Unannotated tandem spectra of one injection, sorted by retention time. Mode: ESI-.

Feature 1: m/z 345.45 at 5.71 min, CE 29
tall: 313.32. medium: 314.31, 331.28. short: 327.33, 332.34.

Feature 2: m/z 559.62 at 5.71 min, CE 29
tall: 427.52. medium: 428.60. short: 559.55.

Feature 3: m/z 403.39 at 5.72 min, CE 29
tall: 313.33, 387.31, 388.34. medium: 148.86, 314.35, 331.31. short: 149.93, 295.30, 332.35, 385.36.

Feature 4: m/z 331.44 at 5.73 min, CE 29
tall: 313.35. medium: 314.35, 331.33.

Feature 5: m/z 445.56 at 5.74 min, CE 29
tall: 313.28, 415.43. medium: 190.98, 314.24, 331.27, 416.43, 427.37. short: 192.14, 295.28, 296.33, 332.24, 428.42.

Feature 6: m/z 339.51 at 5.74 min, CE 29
tall: 321.46, 339.40. medium: 183.05, 320.77. short: 162.66, 184.03, 265.35, 268.28, 275.25, 293.35, 294.29, 295.29, 307.00, 322.52.

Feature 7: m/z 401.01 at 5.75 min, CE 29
tall: 311.26, 339.23, 356.67, 357.36, 382.29, 383.41, 400.82. medium: 148.95, 283.19, 317.59, 325.24, 367.33, 368.44, 369.28.

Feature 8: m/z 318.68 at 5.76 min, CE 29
tall: 298.43, 318.52. short: 285.20, 286.78, 297.33, 299.58.

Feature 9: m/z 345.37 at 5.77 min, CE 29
tall: 313.29. medium: 314.26, 331.33. short: 327.32, 332.36.

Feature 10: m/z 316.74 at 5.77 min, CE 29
tall: 297.52, 316.49. medium: 296.44. short: 192.11, 219.15, 231.21, 253.33, 255.52, 263.35, 283.37, 285.38, 294.96, 298.59, 303.47.

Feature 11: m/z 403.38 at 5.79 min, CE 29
tall: 313.37, 387.35. medium: 148.87, 314.43, 331.32, 388.39. short: 149.96, 295.37, 332.39, 358.61, 385.37.

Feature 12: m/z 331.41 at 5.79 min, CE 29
tall: 313.27. medium: 314.30, 331.27.

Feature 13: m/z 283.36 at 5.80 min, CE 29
tall: 265.21, 283.25. medium: 266.19. short: 239.04, 263.43.

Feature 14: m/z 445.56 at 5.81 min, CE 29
tall: 313.35, 415.39. medium: 190.95, 314.37, 331.33, 416.34, 427.51. short: 191.96, 295.32, 332.36, 428.48.

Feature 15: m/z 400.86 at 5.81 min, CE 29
tall: 283.36, 311.38, 356.86, 383.27. medium: 294.93, 310.76, 312.37, 331.48, 367.70, 369.45, 381.52, 384.19, 385.48, 400.90.

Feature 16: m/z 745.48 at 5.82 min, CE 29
tall: 249.12, 255.24, 277.19. medium: 279.21, 413.24. short: 256.18, 278.26, 391.35, 415.31, 487.19, 489.28, 505.32, 507.25, 513.10.

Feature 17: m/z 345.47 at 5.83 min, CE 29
tall: 313.30. medium: 314.31, 331.24. short: 327.23, 332.33.

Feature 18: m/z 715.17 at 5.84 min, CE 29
tall: 283.20. short: 357.00, 641.03, 683.64.

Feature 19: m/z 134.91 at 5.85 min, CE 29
tall: 90.83, 134.81. medium: 116.90. short: 61.67, 72.75, 74.79, 76.99, 88.65, 101.94, 102.79, 103.89, 106.58, 114.93, 115.90.

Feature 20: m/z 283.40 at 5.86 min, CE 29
tall: 265.11, 283.16. medium: 266.17. short: 199.92, 238.09.

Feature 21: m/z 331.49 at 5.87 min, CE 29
tall: 313.36. medium: 314.33, 331.38.

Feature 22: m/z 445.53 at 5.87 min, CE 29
tall: 313.27, 415.33. medium: 190.97, 314.30, 331.34, 416.36, 427.43. short: 191.91, 295.32, 296.41, 332.29, 428.56.

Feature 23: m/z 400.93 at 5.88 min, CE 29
tall: 283.20, 311.37, 357.25, 369.21, 371.16, 383.42, 384.49, 385.53. medium: 145.95, 148.85, 329.21, 382.40, 386.60, 401.20.

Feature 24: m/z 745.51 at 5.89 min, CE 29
tall: 249.17, 277.32. medium: 255.20, 279.21, 415.16, 513.19. short: 256.31, 280.33, 391.18, 416.31, 483.29, 485.17, 489.34, 507.38.

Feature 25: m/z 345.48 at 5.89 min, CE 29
tall: 313.23. medium: 314.22, 331.29. short: 327.28, 332.23.

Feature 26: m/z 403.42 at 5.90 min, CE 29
tall: 313.30, 387.40, 388.34. medium: 148.84, 314.30, 331.26. short: 295.42, 332.34, 385.48.

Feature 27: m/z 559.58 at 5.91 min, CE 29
tall: 427.42, 428.38. short: 559.49.

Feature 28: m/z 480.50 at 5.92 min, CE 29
tall: 409.47, 424.35. medium: 408.72, 410.48, 425.35. short: 421.34, 422.52, 423.42, 437.44, 438.44.

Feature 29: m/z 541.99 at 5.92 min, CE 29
tall: 297.46, 451.47, 481.39, 498.72, 508.30, 523.34, 524.26, 526.31. medium: 395.56, 408.39, 455.74, 480.68, 512.46, 525.46.

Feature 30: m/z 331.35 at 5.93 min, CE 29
tall: 313.32. medium: 314.24, 331.39.

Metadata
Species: Nicotiana tabacum
Method: LC-MS negative ion mode, Thermo LTQ
Material: leaf
Strain: White Burley
Data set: M-CMV infected Nicotiana tabacum
